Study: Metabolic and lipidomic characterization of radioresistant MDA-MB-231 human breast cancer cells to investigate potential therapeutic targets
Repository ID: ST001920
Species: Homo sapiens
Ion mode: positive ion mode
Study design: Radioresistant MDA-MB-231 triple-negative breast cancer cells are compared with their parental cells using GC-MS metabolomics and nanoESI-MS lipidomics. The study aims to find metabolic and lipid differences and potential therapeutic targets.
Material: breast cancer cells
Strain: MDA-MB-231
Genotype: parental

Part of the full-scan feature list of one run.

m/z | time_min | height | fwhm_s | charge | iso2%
642.4 | 1.85 | 1.9e4 | 4 | - | -
806.3 | 1.85 | 1.8e4 | 3 | - | -
607.9 | 1.85 | 1.8e4 | 8 | - | -
625.4 | 1.85 | 1.7e4 | 2 | - | -
532.2 | 1.85 | 3.7e4 | 8 | 1 | -
610.3 | 1.85 | 2.8e4 | 7 | - | -
770.5 | 1.85 | 2.0e4 | 4 | 1 | -
671.1 | 1.85 | 1.9e4 | 6 | - | -
1037.9 | 1.85 | 1.7e4 | 6 | - | -
772.6 | 1.85 | 2.9e4 | 2 | - | -
532.4 | 1.85 | 2.6e4 | 1 | 1 | -
805.4 | 1.85 | 2.1e4 | 2 | - | -
615.1 | 1.85 | 1.9e4 | 7 | - | -
744.5 | 1.85 | 1.9e4 | 2 | - | -
895.5 | 1.86 | 3.5e4 | 7 | - | -
754.5 | 1.86 | 2.4e4 | 3 | - | -
1038.5 | 1.86 | 2.0e4 | 8 | - | -
746.1 | 1.86 | 2.0e4 | 1 | - | -
769.6 | 1.86 | 1.8e4 | 2 | - | -
577.4 | 1.86 | 1.8e4 | 3 | - | -
806.5 | 1.86 | 1.8e4 | 7 | - | -
783.6 | 1.86 | 3.1e4 | 3 | - | -
704.5 | 1.86 | 2.3e4 | 4 | - | -
775.6 | 1.86 | 1.8e4 | 8 | - | -
762.7 | 1.86 | 3.1e4 | 5 | 1 | -
576.7 | 1.86 | 2.7e4 | 11 | - | -
818.0 | 1.86 | 2.4e4 | 1 | - | -
796.7 | 1.86 | 2.1e4 | 5 | - | -
586.2 | 1.86 | 2.0e4 | 3 | - | -
734.5 | 1.86 | 3.5e4 | 4 | - | -
721.4 | 1.86 | 2.9e4 | 9 | - | -
592.5 | 1.86 | 2.3e4 | 1 | - | -
1169.4 | 1.86 | 3.0e4 | 1 | - | -
782.8 | 1.86 | 2.8e4 | 3 | - | -
718.4 | 1.86 | 2.6e4 | 5 | - | -
564.3 | 1.86 | 2.3e4 | 1 | - | -
833.7 | 1.86 | 2.2e4 | 6 | - | -
1087.0 | 1.86 | 2.0e4 | 1 | - | -
795.7 | 1.86 | 2.0e4 | 8 | - | -
794.7 | 1.86 | 1.9e4 | 1 | - | -
